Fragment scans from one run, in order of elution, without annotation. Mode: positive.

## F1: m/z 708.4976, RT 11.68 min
147.0717 ... 10 / 165.0135 ... 10 / 165.8748 ... 9 / 184.8847 ... 10 / 226.9530 ... 29 / 233.1139 ... 9 / 250.9521 ... 10 / 265.9624 ... 16 / 295.1978 ... 10 / 301.1738 ... 10 / 327.0963 ... 9 / 362.9250 ... 14 / 383.1513 ... 10 / 401.9422 ... 9 / 404.7409 ... 9 / 413.2741 ... 10 / 439.2040 ... 38 / 440.2082 ... 12 / 442.2073 ... 9 / 495.2676 ... 100 / 496.2690 ... 45 / 497.2700 ... 10 / 531.4379 ... 10 / 551.3273 ... 43 / 552.3342 ... 28 / 553.3295 ... 19 / 607.3907 ... 41 / 627.0480 ... 10 / 663.3425 ... 9 / 663.4543 ... 74 / 664.4539 ... 41 / 665.4670 ... 11 / 695.6936 ... 10 / 704.7891 ... 10 / 706.5215 ... 12 / 706.8018 ... 13

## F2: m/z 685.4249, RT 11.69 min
226.9501 ... 22 / 430.9130 ... 8 / 469.9205 ... 5 / 496.2615 ... 5 / 664.4628 ... 11 / 665.4548 ... 5 / 666.4628 ... 5 / 682.4073 ... 5 / 683.4333 ... 100 / 683.8983 ... 5

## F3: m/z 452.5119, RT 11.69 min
171.0201 ... 100 / 214.2525 ... 45 / 228.2696 ... 55 / 229.2765 ... 65 / 241.0722 ... 56 / 242.2757 ... 48 / 288.9899 ... 53 / 289.0914 ... 60 / 296.1902 ... 49 / 315.0427 ... 53 / 317.8254 ... 49 / 330.1846 ... 49 / 350.9005 ... 55 / 366.4138 ... 72 / 393.2003 ... 47 / 409.1411 ... 52 / 409.2175 ... 77 / 410.4296 ... 45 / 411.2896 ... 73 / 414.2697 ... 57 / 419.2429 ... 52 / 419.7362 ... 64 / 449.1946 ... 61 / 450.2047 ... 61 / 450.2371 ... 59 / 450.4753 ... 64

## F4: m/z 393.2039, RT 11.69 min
149.0210 ... 10 / 150.0237 ... 5 / 158.9606 ... 8 / 173.8741 ... 3 / 180.0481 ... 4 / 200.1697 ... 4 / 201.8515 ... 5 / 226.9514 ... 8 / 255.9296 ... 3 / 256.2672 ... 3 / 284.3038 ... 5 / 323.1270 ... 4 / 326.1537 ... 4 / 334.3239 ... 4 / 351.1541 ... 3 / 362.3524 ... 3 / 386.9542 ... 4 / 389.1616 ... 4 / 390.3600 ... 3 / 391.1842 ... 3 / 391.2233 ... 3 / 391.2607 ... 4 / 393.2086 ... 100

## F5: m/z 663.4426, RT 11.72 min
91.9833 ... 7 / 105.0660 ... 6 / 106.9492 ... 7 / 129.0734 ... 6 / 133.1021 ... 6 / 158.9617 ... 11 / 189.0810 ... 6 / 226.9476 ... 16 / 227.9523 ... 6 / 242.9453 ... 6 / 294.9379 ... 7 / 320.8555 ... 6 / 327.0695 ... 7 / 352.7931 ... 7 / 362.9245 ... 14 / 363.1771 ... 8 / 383.1399 ... 31 / 395.1956 ... 6 / 396.4390 ... 7 / 430.9062 ... 6 / 439.2021 ... 69 / 440.2031 ... 22 / 441.2031 ... 9 / 461.9253 ... 6 / 469.4155 ... 6 / 495.2637 ... 100 / 496.2665 ... 21 / 497.2762 ... 13 / 530.4177 ... 7 / 551.3240 ... 26 / 552.3286 ... 9 / 592.7910 ... 6 / 607.3896 ... 24 / 608.3947 ... 13 / 625.3339 ... 7 / 661.3983 ... 6

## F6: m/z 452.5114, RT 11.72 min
199.0954 ... 4 / 210.1118 ... 3 / 214.1003 ... 3 / 228.2707 ... 3 / 239.1508 ... 4 / 242.2832 ... 4 / 258.3006 ... 3 / 267.3057 ... 3 / 290.7383 ... 3 / 315.1979 ... 3 / 393.2110 ... 6 / 395.2036 ... 3 / 413.2676 ... 3 / 419.7441 ... 4 / 420.2580 ... 4 / 420.3763 ... 3 / 449.2781 ... 3 / 450.2579 ... 3 / 450.3685 ... 3 / 452.5180 ... 100

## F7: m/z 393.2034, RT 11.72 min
51.0671 ... 34 / 120.9914 ... 39 / 146.9870 ... 34 / 158.9652 ... 100 / 159.9633 ... 40 / 209.0947 ... 34 / 223.1668 ... 30 / 226.9560 ... 34 / 254.9560 ... 33 / 255.9836 ... 36 / 257.9553 ... 39 / 271.0835 ... 34 / 301.1809 ... 35 / 390.1750 ... 31 / 390.2221 ... 46 / 391.1993 ... 28

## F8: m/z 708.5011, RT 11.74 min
439.2029 ... 9 / 440.2066 ... 3 / 495.2650 ... 40 / 496.2691 ... 13 / 551.3286 ... 26 / 552.3304 ... 8 / 607.3897 ... 10 / 608.3920 ... 5 / 663.4538 ... 70 / 664.4562 ... 29 / 665.4587 ... 8 / 708.5112 ... 100

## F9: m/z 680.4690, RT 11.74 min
158.9628 ... 5 / 327.0794 ... 5 / 383.1353 ... 8 / 439.2030 ... 30 / 440.2058 ... 9 / 441.2014 ... 4 / 495.2659 ... 97 / 496.2662 ... 34 / 497.2669 ... 7 / 551.3278 ... 37 / 552.3309 ... 10 / 607.3892 ... 21 / 613.3469 ... 6 / 663.4545 ... 100 / 664.4570 ... 50 / 665.4607 ... 11 / 677.4426 ... 5

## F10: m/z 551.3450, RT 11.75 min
109.1005 ... 9 / 129.9975 ... 10 / 156.0779 ... 9 / 158.9596 ... 10 / 199.0925 ... 10 / 215.0944 ... 9 / 218.0821 ... 9 / 265.9696 ... 8 / 269.0686 ... 8 / 281.9315 ... 7 / 285.2833 ... 8 / 323.3558 ... 7 / 363.2501 ... 7 / 385.1785 ... 7 / 416.8661 ... 8 / 426.2113 ... 8 / 464.1951 ... 10 / 465.2390 ... 8 / 469.1653 ... 13 / 469.3938 ... 8 / 478.8324 ... 9 / 481.2671 ... 11 / 482.2669 ... 14 / 486.2868 ... 8 / 492.5523 ... 8 / 503.2283 ... 9 / 509.3591 ... 8 / 515.3236 ... 9 / 519.3253 ... 11 / 532.5204 ... 8 / 534.8930 ... 9 / 543.3776 ... 12 / 548.3065 ... 9 / 548.5629 ... 10 / 549.4328 ... 8 / 551.3527 ... 100

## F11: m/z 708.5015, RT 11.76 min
439.2017 ... 11 / 440.2041 ... 4 / 495.2660 ... 49 / 496.2693 ... 19 / 551.3276 ... 32 / 552.3305 ... 11 / 607.3896 ... 12 / 608.3931 ... 4 / 663.4546 ... 96 / 664.4562 ... 33 / 665.4599 ... 7 / 708.5108 ... 100

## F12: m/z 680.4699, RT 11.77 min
439.2025 ... 28 / 440.2073 ... 7 / 495.2644 ... 99 / 496.2663 ... 31 / 497.2762 ... 10 / 551.3284 ... 41 / 552.3278 ... 17 / 607.3917 ... 15 / 608.3969 ... 7 / 663.4521 ... 100 / 664.4546 ... 49 / 665.4644 ... 13

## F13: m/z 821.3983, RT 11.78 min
158.9693 ... 5 / 160.1145 ... 6 / 161.1057 ... 6 / 161.1285 ... 5 / 162.0595 ... 5 / 162.1276 ... 7 / 164.1361 ... 9 / 226.9546 ... 9 / 236.1440 ... 6 / 243.9422 ... 6 / 303.1461 ... 5 / 362.9295 ... 8 / 410.7609 ... 6 / 430.9102 ... 7 / 433.2751 ... 6 / 450.7523 ... 6 / 455.2638 ... 6 / 486.3008 ... 5 / 486.3836 ... 8 / 489.8310 ... 14 / 490.3157 ... 5 / 492.7823 ... 6 / 492.9326 ... 6 / 511.3287 ... 5 / 515.7578 ... 5 / 553.3564 ... 5 / 609.7155 ... 6 / 617.4853 ... 6 / 629.9364 ... 5 / 665.4915 ... 6 / 685.4361 ... 100 / 686.4377 ... 50 / 687.4442 ... 11 / 808.5172 ... 7 / 818.5123 ... 6 / 819.5444 ... 5

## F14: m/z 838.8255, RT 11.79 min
158.9661 ... 7 / 173.0785 ... 100 / 174.0815 ... 11 / 175.1218 ... 7 / 176.1402 ... 5 / 226.9517 ... 33 / 294.9342 ... 5 / 362.9258 ... 11 / 430.9153 ... 15 / 566.8882 ... 25 / 634.8744 ... 9 / 685.4350 ... 4 / 702.8606 ... 19 / 770.8488 ... 4 / 771.4902 ... 6 / 772.4946 ... 4

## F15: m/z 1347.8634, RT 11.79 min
226.9540 ... 12 / 265.9632 ... 7 / 336.9600 ... 11 / 362.9276 ... 5 / 364.9369 ... 9 / 430.9049 ... 10 / 437.1821 ... 6 / 473.1963 ... 8 / 476.1623 ... 7 / 499.8988 ... 7 / 566.8822 ... 15 / 598.8978 ... 7 / 605.9197 ... 7 / 627.8998 ... 10 / 631.2057 ... 7 / 634.8762 ... 11 / 651.8786 ... 7 / 685.4334 ... 100 / 686.4411 ... 48 / 687.4460 ... 23 / 688.4417 ... 6 / 695.8713 ... 7 / 726.5076 ... 9 / 809.6209 ... 7 / 838.8309 ... 11 / 846.3630 ... 9 / 863.4367 ... 9 / 946.8679 ... 8 / 974.8107 ... 5 / 990.7934 ... 7 / 1013.7411 ... 7 / 1159.8297 ... 6 / 1208.7582 ... 7 / 1343.9377 ... 8 / 1344.2004 ... 7 / 1347.8589 ... 20

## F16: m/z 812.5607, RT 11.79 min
107.9622 ... 5 / 135.0078 ... 5 / 135.0887 ... 5 / 148.1118 ... 5 / 149.1133 ... 7 / 150.1275 ... 100 / 151.1299 ... 18 / 155.0899 ... 5 / 158.9603 ... 7 / 197.9675 ... 6 / 200.9673 ... 5 / 226.9544 ... 11 / 265.9638 ... 8 / 294.9377 ... 5 / 362.9317 ... 7 / 380.0670 ... 5 / 380.2338 ... 5 / 398.9355 ... 5 / 401.9372 ... 6 / 430.2518 ... 5 / 444.8685 ... 5 / 469.9284 ... 5 / 485.8043 ... 5 / 533.1041 ... 5 / 554.4898 ... 6 / 566.9053 ... 6 / 584.8898 ... 5 / 652.7427 ... 5 / 672.4200 ... 5 / 673.8870 ... 6 / 688.1487 ... 5 / 747.5235 ... 5 / 808.8283 ... 5 / 809.5728 ... 6 / 810.0457 ... 6 / 811.0203 ... 5

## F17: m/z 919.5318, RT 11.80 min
150.9245 ... 5 / 158.9606 ... 6 / 216.0238 ... 5 / 226.9506 ... 18 / 252.1545 ... 5 / 256.3085 ... 5 / 257.0991 ... 100 / 257.1393 ... 7 / 258.1043 ... 14 / 259.0822 ... 7 / 259.1089 ... 11 / 260.1006 ... 6 / 261.0942 ... 5 / 261.1266 ... 19 / 262.1291 ... 5 / 301.2017 ... 5 / 378.9077 ... 5 / 431.9337 ... 5 / 447.9129 ... 5 / 467.7956 ... 6 / 469.9221 ... 5 / 551.3288 ... 7 / 562.4102 ... 5 / 566.8947 ... 7 / 585.7566 ... 5 / 607.3917 ... 8 / 611.3972 ... 5 / 613.4166 ... 6 / 664.4477 ... 7 / 685.4382 ... 7 / 686.4485 ... 5 / 722.9853 ... 6 / 770.8364 ... 5 / 915.7167 ... 5 / 916.6384 ... 5 / 917.1145 ... 5

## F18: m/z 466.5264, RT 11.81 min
122.9896 ... 23 / 129.9908 ... 24 / 149.0209 ... 30 / 156.0755 ... 29 / 158.9646 ... 56 / 159.9684 ... 34 / 160.9668 ... 30 / 184.8926 ... 21 / 214.2517 ... 23 / 215.2551 ... 20 / 226.0511 ... 23 / 226.9528 ... 73 / 226.9857 ... 33 / 227.9493 ... 29 / 242.2781 ... 34 / 243.9421 ... 23 / 265.8852 ... 23 / 265.9628 ... 66 / 293.1799 ... 24 / 307.2663 ... 21 / 330.1482 ... 21 / 362.9195 ... 37 / 381.1036 ... 23 / 381.1404 ... 20 / 397.1645 ... 23 / 460.3994 ... 23 / 461.4164 ... 27 / 463.2822 ... 46 / 463.7846 ... 41 / 464.1823 ... 27 / 464.2868 ... 100 / 464.4782 ... 25 / 464.5237 ... 40 / 464.7867 ... 50

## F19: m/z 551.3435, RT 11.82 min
111.0446 ... 7 / 127.0374 ... 12 / 158.9626 ... 7 / 183.1000 ... 7 / 193.8785 ... 12 / 199.0908 ... 9 / 200.0992 ... 7 / 226.9572 ... 7 / 243.9452 ... 9 / 244.1224 ... 6 / 254.2895 ... 11 / 256.2607 ... 7 / 267.9891 ... 7 / 283.3269 ... 7 / 284.2992 ... 6 / 284.3261 ... 6 / 284.8499 ... 8 / 292.1925 ... 8 / 398.6930 ... 7 / 410.9624 ... 11 / 414.0062 ... 7 / 437.9272 ... 8 / 465.2506 ... 6 / 466.2541 ... 7 / 481.2601 ... 14 / 482.2650 ... 14 / 485.2908 ... 7 / 492.5656 ... 6 / 508.5375 ... 11 / 510.8965 ... 6 / 535.3075 ... 6 / 548.3666 ... 7 / 548.8474 ... 8 / 549.2951 ... 8 / 549.4188 ... 10 / 551.3511 ... 100

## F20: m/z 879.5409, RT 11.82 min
94.0178 ... 7 / 158.9657 ... 7 / 198.1193 ... 8 / 201.0830 ... 6 / 215.0507 ... 6 / 215.0900 ... 14 / 215.1236 ... 26 / 216.9256 ... 6 / 217.1051 ... 100 / 218.1081 ... 15 / 226.9505 ... 13 / 241.2050 ... 9 / 265.9615 ... 24 / 294.9366 ... 6 / 322.2116 ... 8 / 333.9380 ... 7 / 358.2344 ... 6 / 362.9198 ... 6 / 391.9106 ... 7 / 403.2682 ... 7 / 439.2110 ... 6 / 447.2981 ... 6 / 466.5279 ... 7 / 467.5306 ... 6 / 562.3629 ... 8 / 599.3995 ... 6 / 605.9150 ... 10 / 651.4365 ... 6 / 673.8918 ... 8 / 741.8577 ... 7 / 767.8590 ... 6 / 799.2905 ... 8 / 860.2405 ... 7 / 875.7969 ... 7 / 877.7241 ... 7 / 877.8387 ... 7

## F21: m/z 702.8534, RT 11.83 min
158.9637 ... 13 / 165.1013 ... 5 / 209.0745 ... 7 / 226.9514 ... 72 / 243.9451 ... 5 / 265.9623 ... 8 / 294.9461 ... 12 / 301.2119 ... 6 / 302.2144 ... 5 / 362.9278 ... 42 / 363.9337 ... 7 / 385.1980 ... 6 / 399.2654 ... 7 / 423.2621 ... 6 / 430.9146 ... 100 / 431.9145 ... 8 / 432.9682 ... 5 / 439.2359 ... 6 / 469.9193 ... 7 / 495.2629 ... 11 / 497.3298 ... 6 / 498.9044 ... 31 / 500.9021 ... 7 / 551.3204 ... 6 / 566.8882 ... 40 / 607.3939 ... 8 / 608.3987 ... 7 / 663.4540 ... 30 / 681.4645 ... 8 / 682.4709 ... 10 / 699.3713 ... 7 / 699.4003 ... 7 / 699.5285 ... 8 / 699.7497 ... 12 / 701.3156 ... 6 / 702.8562 ... 12

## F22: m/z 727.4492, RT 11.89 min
128.1456 ... 4 / 214.1468 ... 4 / 226.9537 ... 7 / 252.8685 ... 4 / 311.2948 ... 5 / 426.9265 ... 6 / 430.9149 ... 6 / 461.3051 ... 4 / 489.3242 ... 4 / 533.3566 ... 8 / 548.4277 ... 4 / 555.3616 ... 5 / 566.8886 ... 4 / 620.3963 ... 5 / 657.2503 ... 6 / 657.3638 ... 4 / 658.3734 ... 5 / 682.4589 ... 4 / 685.4337 ... 100 / 686.2597 ... 5 / 686.4356 ... 38 / 687.4391 ... 11 / 687.5205 ... 5 / 703.4149 ... 5 / 724.5270 ... 8 / 727.4593 ... 79

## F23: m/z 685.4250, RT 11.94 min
133.0906 ... 8 / 158.9631 ... 7 / 207.1079 ... 7 / 221.8339 ... 8 / 226.9472 ... 11 / 249.0951 ... 6 / 253.0732 ... 6 / 257.0962 ... 5 / 257.1632 ... 6 / 265.9584 ... 6 / 311.0072 ... 5 / 312.3002 ... 7 / 323.1377 ... 6 / 333.1058 ... 7 / 362.9234 ... 9 / 364.0630 ... 6 / 377.3288 ... 6 / 379.3185 ... 6 / 379.9105 ... 6 / 435.2368 ... 6 / 452.2833 ... 7 / 480.8949 ... 6 / 491.3166 ... 6 / 495.5874 ... 6 / 498.9136 ... 6 / 510.3210 ... 6 / 522.5919 ... 6 / 544.3712 ... 6 / 599.3267 ... 7 / 603.2847 ... 6 / 654.7631 ... 6 / 683.0026 ... 6 / 683.4304 ... 100 / 683.7191 ... 6 / 683.7703 ... 7 / 685.4352 ... 100

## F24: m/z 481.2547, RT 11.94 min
122.0952 ... 4 / 156.1427 ... 4 / 158.9624 ... 5 / 166.0797 ... 5 / 214.1120 ... 4 / 220.1090 ... 4 / 226.9495 ... 5 / 227.1988 ... 4 / 229.0595 ... 4 / 242.2510 ... 4 / 245.1155 ... 4 / 256.2990 ... 4 / 291.2374 ... 6 / 311.1160 ... 5 / 311.2635 ... 4 / 343.0374 ... 5 / 347.1376 ... 5 / 349.1912 ... 4 / 357.7224 ... 4 / 394.9821 ... 4 / 417.1630 ... 4 / 437.2279 ... 5 / 441.2961 ... 28 / 442.3004 ... 12 / 447.2688 ... 5 / 477.3183 ... 4 / 478.1666 ... 4 / 478.2310 ... 5 / 478.5394 ... 6 / 478.8109 ... 5 / 479.2112 ... 5 / 479.4034 ... 8 / 479.5260 ... 6 / 481.2598 ... 100

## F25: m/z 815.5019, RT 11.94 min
108.0781 ... 10 / 129.9931 ... 13 / 158.9635 ... 11 / 200.9561 ... 12 / 226.9519 ... 25 / 270.9828 ... 11 / 273.0796 ... 9 / 302.2112 ... 11 / 308.7369 ... 13 / 322.8658 ... 10 / 362.9550 ... 11 / 374.9163 ... 10 / 386.9972 ... 14 / 396.2410 ... 9 / 424.7952 ... 9 / 430.9100 ... 9 / 460.3056 ... 10 / 467.0384 ... 11 / 486.9280 ... 9 / 494.5577 ... 9 / 495.5635 ... 9 / 511.8148 ... 11 / 530.1031 ... 13 / 540.8907 ... 9 / 565.3547 ... 9 / 572.6898 ... 13 / 576.3679 ... 10 / 607.3909 ... 9 / 635.4080 ... 9 / 722.4932 ... 9 / 737.9825 ... 9 / 765.0931 ... 11 / 797.5361 ... 9 / 798.0758 ... 9 / 813.4936 ... 10 / 815.5103 ... 100

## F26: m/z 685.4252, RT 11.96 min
94.0989 ... 5 / 129.9874 ... 4 / 132.9919 ... 5 / 158.9617 ... 9 / 184.8845 ... 4 / 203.0834 ... 5 / 226.9541 ... 5 / 227.9554 ... 9 / 251.1600 ... 5 / 252.8788 ... 7 / 269.0002 ... 4 / 271.1590 ... 5 / 301.1776 ... 5 / 307.2001 ... 5 / 338.2144 ... 7 / 352.8942 ... 4 / 360.2301 ... 7 / 362.9221 ... 8 / 364.9446 ... 5 / 388.2590 ... 5 / 430.9190 ... 7 / 431.2773 ... 5 / 437.2696 ... 6 / 481.0085 ... 5 / 491.3343 ... 5 / 498.2939 ... 5 / 506.5514 ... 5 / 508.2999 ... 5 / 536.4827 ... 5 / 608.3157 ... 5 / 615.3462 ... 5 / 664.4496 ... 5 / 681.4700 ... 5 / 683.4321 ... 100 / 683.5724 ... 4 / 685.4338 ... 68

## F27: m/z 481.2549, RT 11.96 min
111.0026 ... 4 / 172.0758 ... 5 / 208.0313 ... 5 / 209.0430 ... 6 / 226.9499 ... 5 / 227.9584 ... 5 / 233.1046 ... 4 / 241.2731 ... 5 / 243.9453 ... 6 / 275.1523 ... 6 / 278.8955 ... 4 / 294.9549 ... 6 / 302.1836 ... 6 / 311.2108 ... 4 / 311.7026 ... 5 / 354.3351 ... 4 / 355.7151 ... 6 / 393.2200 ... 6 / 411.2048 ... 4 / 441.0400 ... 4 / 441.2949 ... 11 / 442.3029 ... 5 / 465.5300 ... 5 / 478.3103 ... 4 / 478.3538 ... 4 / 478.5376 ... 3 / 479.1856 ... 4 / 479.2437 ... 3 / 479.3740 ... 4 / 479.5353 ... 9 / 481.2612 ... 100

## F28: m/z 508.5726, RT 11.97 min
156.9971 ... 57 / 185.1092 ... 48 / 215.0858 ... 57 / 216.9199 ... 42 / 242.2851 ... 43 / 256.2544 ... 45 / 268.3087 ... 54 / 272.1562 ... 42 / 301.1742 ... 40 / 312.0400 ... 49 / 324.3195 ... 48 / 325.1910 ... 48 / 346.7854 ... 43 / 347.1451 ... 49 / 382.1886 ... 56 / 437.2350 ... 70 / 439.1505 ... 40 / 440.2504 ... 48 / 441.2961 ... 93 / 461.1772 ... 48 / 469.3266 ... 73 / 469.3899 ... 41 / 476.9966 ... 47 / 478.7675 ... 52 / 488.4533 ... 47 / 493.5603 ... 40 / 505.3381 ... 41 / 505.5059 ... 100 / 506.3946 ... 49 / 506.5000 ... 52 / 506.5602 ... 88

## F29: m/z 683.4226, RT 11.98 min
106.9554 ... 24 / 206.9991 ... 26 / 219.1858 ... 26 / 226.9515 ... 100 / 230.1062 ... 28 / 243.9462 ... 28 / 253.8862 ... 37 / 265.9567 ... 52 / 269.1405 ... 27 / 276.9644 ... 24 / 298.9125 ... 29 / 301.1671 ... 26 / 326.8692 ... 24 / 332.9895 ... 25 / 337.9326 ... 24 / 342.0206 ... 27 / 362.9242 ... 38 / 377.1316 ... 23 / 393.0502 ... 22 / 436.9616 ... 24 / 449.1859 ... 25 / 496.2654 ... 26 / 498.9826 ... 32 / 546.8677 ... 29 / 597.3019 ... 24 / 607.3979 ... 23 / 613.3375 ... 46 / 615.4838 ... 23 / 627.3962 ... 24 / 635.3327 ... 36 / 651.3858 ... 32 / 664.4612 ... 23 / 664.5059 ... 30 / 667.4855 ... 23 / 681.4112 ... 34 / 681.4659 ... 26

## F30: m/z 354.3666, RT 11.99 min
125.1333 ... 87 / 173.0746 ... 85 / 218.9193 ... 83 / 238.2560 ... 85 / 266.2860 ... 100 / 284.2892 ... 75 / 290.1718 ... 87 / 293.0846 ... 77 / 298.3106 ... 72 / 336.3692 ... 72 / 337.1720 ... 85 / 337.3694 ... 74 / 352.2251 ... 70

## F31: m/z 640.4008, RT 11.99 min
117.9568 ... 12 / 122.0930 ... 21 / 129.0508 ... 12 / 136.1224 ... 16 / 151.1104 ... 14 / 158.0235 ... 15 / 172.0706 ... 12 / 197.9737 ... 12 / 200.9504 ... 12 / 226.2607 ... 11 / 226.9506 ... 35 / 244.1349 ... 12 / 266.9662 ... 16 / 278.7227 ... 12 / 283.3169 ... 13 / 300.9703 ... 12 / 301.1740 ... 14 / 320.0753 ... 13 / 362.3788 ... 13 / 404.9247 ... 13 / 473.1573 ... 12 / 488.8667 ... 12 / 504.9534 ... 13 / 522.5963 ... 14 / 537.2988 ... 12 / 546.9235 ... 12 / 556.2159 ... 14 / 569.3149 ... 38 / 570.3677 ... 12 / 582.5769 ... 12 / 588.3655 ... 12 / 591.2975 ... 20 / 637.3646 ... 12 / 638.3439 ... 15 / 638.5726 ... 18 / 640.4091 ... 100

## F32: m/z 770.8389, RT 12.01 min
108.0807 ... 8 / 147.0764 ... 8 / 158.9642 ... 38 / 163.0009 ... 8 / 177.1192 ... 8 / 200.9504 ... 8 / 226.9512 ... 100 / 243.8179 ... 9 / 252.8820 ... 10 / 294.9355 ... 19 / 302.1835 ... 8 / 311.3021 ... 7 / 318.9795 ... 9 / 362.9207 ... 38 / 363.9332 ... 8 / 366.9167 ... 8 / 371.0610 ... 10 / 423.7661 ... 8 / 430.9134 ... 28 / 437.1613 ... 7 / 469.9285 ... 13 / 491.3121 ... 7 / 494.6573 ... 8 / 498.9026 ... 59 / 556.3755 ... 8 / 566.8868 ... 51 / 568.0458 ... 8 / 626.4196 ... 9 / 634.8679 ... 19 / 682.7870 ... 8 / 709.5536 ... 8 / 713.8792 ... 7 / 735.7512 ... 8 / 759.8887 ... 8 / 767.5774 ... 8 / 770.8408 ... 8

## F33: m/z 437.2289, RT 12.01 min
184.8899 ... 10 / 185.8939 ... 4 / 232.0938 ... 4 / 243.9422 ... 4 / 252.8801 ... 3 / 301.1740 ... 4 / 302.1766 ... 4 / 312.2158 ... 4 / 320.8551 ... 4 / 369.0280 ... 4 / 374.2653 ... 5 / 391.3357 ... 4 / 393.2949 ... 4 / 398.3973 ... 3 / 434.2692 ... 6 / 435.1934 ... 7 / 435.2951 ... 4 / 437.2352 ... 100

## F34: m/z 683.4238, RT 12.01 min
158.9631 ... 5 / 190.9769 ... 4 / 226.9531 ... 15 / 243.9379 ... 4 / 248.2069 ... 4 / 265.9567 ... 5 / 276.9578 ... 4 / 294.9206 ... 4 / 301.2225 ... 4 / 336.9236 ... 4 / 362.9315 ... 9 / 369.2383 ... 4 / 371.1568 ... 4 / 378.9039 ... 5 / 391.8950 ... 4 / 423.9178 ... 5 / 439.2237 ... 6 / 442.8140 ... 4 / 446.0742 ... 4 / 495.2635 ... 4 / 498.8982 ... 4 / 510.9372 ... 4 / 548.1810 ... 4 / 593.7898 ... 4 / 607.3245 ... 4 / 613.3220 ... 5 / 614.3463 ... 8 / 618.3065 ... 4 / 634.8463 ... 4 / 672.6060 ... 4 / 680.4487 ... 4 / 680.6096 ... 4 / 681.4332 ... 4 / 681.5238 ... 4 / 681.6021 ... 7 / 683.4316 ... 100

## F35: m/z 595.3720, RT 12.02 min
154.1495 ... 45 / 162.9348 ... 36 / 171.0620 ... 38 / 189.9469 ... 36 / 200.1021 ... 43 / 217.1075 ... 37 / 221.0964 ... 40 / 225.0977 ... 36 / 226.9502 ... 93 / 252.8756 ... 35 / 257.1313 ... 47 / 259.1266 ... 37 / 282.3141 ... 47 / 283.2868 ... 46 / 287.3175 ... 36 / 291.0065 ... 37 / 325.0546 ... 36 / 326.0673 ... 43 / 326.3369 ... 39 / 331.1747 ... 46 / 349.1801 ... 36 / 362.9327 ... 75 / 401.9386 ... 43 / 443.1952 ... 43 / 453.3717 ... 58 / 458.8464 ... 37 / 465.5213 ... 46 / 490.5541 ... 37 / 507.3266 ... 36 / 525.2886 ... 100 / 526.2924 ... 59 / 534.3917 ... 49 / 550.5937 ... 37 / 551.2749 ... 48 / 554.5696 ... 36 / 557.5545 ... 37

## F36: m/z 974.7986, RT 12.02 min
122.1194 ... 7 / 158.9626 ... 16 / 197.9709 ... 7 / 216.9726 ... 7 / 226.9514 ... 100 / 228.9552 ... 12 / 261.1393 ... 8 / 265.9651 ... 12 / 294.9367 ... 11 / 304.9820 ... 7 / 323.0053 ... 6 / 323.1985 ... 8 / 339.0604 ... 7 / 362.9247 ... 33 / 367.0731 ... 7 / 401.9226 ... 7 / 427.8651 ... 7 / 430.9178 ... 12 / 442.8852 ... 6 / 455.3275 ... 7 / 537.9033 ... 6 / 657.4344 ... 6 / 682.5270 ... 7 / 700.4519 ... 8 / 702.8568 ... 9 / 737.6365 ... 6 / 742.8892 ... 8 / 770.8506 ... 23 / 771.3267 ... 8 / 812.7672 ... 8 / 838.8371 ... 13 / 840.3464 ... 7 / 881.7858 ... 8 / 885.6257 ... 8 / 903.5435 ... 8 / 906.8516 ... 10

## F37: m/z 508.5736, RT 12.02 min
94.0680 ... 8 / 155.1742 ... 11 / 217.0987 ... 9 / 226.9530 ... 10 / 229.0987 ... 10 / 243.9360 ... 8 / 265.9715 ... 12 / 304.9612 ... 8 / 306.8954 ... 8 / 331.1761 ... 7 / 352.3933 ... 8 / 355.6550 ... 8 / 362.9208 ... 9 / 373.7303 ... 10 / 403.1765 ... 7 / 421.2260 ... 11 / 437.2373 ... 22 / 438.2404 ... 14 / 441.2950 ... 13 / 442.2906 ... 25 / 444.3524 ... 9 / 469.3165 ... 8 / 470.3432 ... 9 / 475.3072 ... 7 / 503.8136 ... 8 / 505.3291 ... 9 / 506.2737 ... 9 / 506.3241 ... 9 / 506.3722 ... 8 / 506.5365 ... 17 / 506.5650 ... 11 / 506.6185 ... 8 / 506.6812 ... 7 / 508.5792 ... 100

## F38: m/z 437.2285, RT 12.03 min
111.0383 ... 4 / 129.9863 ... 4 / 143.0350 ... 6 / 165.0145 ... 5 / 184.8830 ... 4 / 252.8725 ... 6 / 254.2829 ... 6 / 268.1620 ... 4 / 270.3141 ... 5 / 293.1085 ... 6 / 301.1737 ... 11 / 315.1097 ... 4 / 320.8623 ... 4 / 331.1689 ... 6 / 333.1385 ... 5 / 348.3475 ... 5 / 368.8828 ... 5 / 371.1562 ... 5 / 375.2748 ... 5 / 395.1800 ... 4 / 431.0491 ... 5 / 434.2243 ... 4 / 435.2127 ... 6 / 435.2634 ... 7 / 435.3282 ... 7 / 437.2340 ... 100

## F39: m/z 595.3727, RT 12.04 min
142.0607 ... 19 / 170.0844 ... 18 / 171.0669 ... 21 / 186.8871 ... 17 / 189.0455 ... 18 / 218.9266 ... 20 / 226.9545 ... 33 / 254.2797 ... 28 / 281.2437 ... 20 / 282.3195 ... 17 / 294.9309 ... 19 / 296.3397 ... 20 / 298.3107 ... 20 / 309.1497 ... 18 / 325.1767 ... 18 / 362.9205 ... 32 / 420.8990 ... 19 / 430.9109 ... 39 / 458.9318 ... 21 / 490.5493 ... 23 / 492.5503 ... 18 / 507.5732 ... 20 / 509.2561 ... 26 / 510.1817 ... 18 / 524.8352 ... 21 / 525.2886 ... 100 / 526.2869 ... 37 / 537.2897 ... 21 / 538.6191 ... 33 / 547.3227 ... 20 / 548.5959 ... 23 / 550.5849 ... 24 / 556.4507 ... 19 / 592.6270 ... 30 / 592.8833 ... 31 / 593.3686 ... 23

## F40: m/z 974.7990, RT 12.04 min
122.0962 ... 7 / 147.0353 ... 6 / 158.9623 ... 15 / 226.9519 ... 100 / 294.9365 ... 14 / 298.9768 ... 7 / 300.9735 ... 8 / 352.9091 ... 8 / 360.8952 ... 8 / 362.9312 ... 30 / 364.9408 ... 8 / 430.9130 ... 19 / 431.9072 ... 8 / 455.3148 ... 7 / 466.5390 ... 8 / 502.8938 ... 6 / 504.3231 ... 6 / 533.8674 ... 7 / 551.3497 ... 8 / 566.8907 ... 15 / 570.3251 ... 8 / 614.8323 ... 7 / 634.8832 ... 11 / 635.4382 ... 7 / 673.8773 ... 7 / 695.5145 ... 8 / 702.8542 ... 27 / 722.9802 ... 7 / 770.8547 ... 19 / 818.7986 ... 7 / 838.8542 ... 21 / 857.6976 ... 8 / 903.5735 ... 14 / 971.6852 ... 6 / 972.3057 ... 9 / 973.1996 ... 8

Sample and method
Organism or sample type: Cyanobacteria
Mass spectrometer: maXis
Preparation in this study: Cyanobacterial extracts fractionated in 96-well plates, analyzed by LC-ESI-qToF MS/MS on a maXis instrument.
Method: LC-ESI-qToF MS/MS, maXis
Study: Cyanobacteria
Accession: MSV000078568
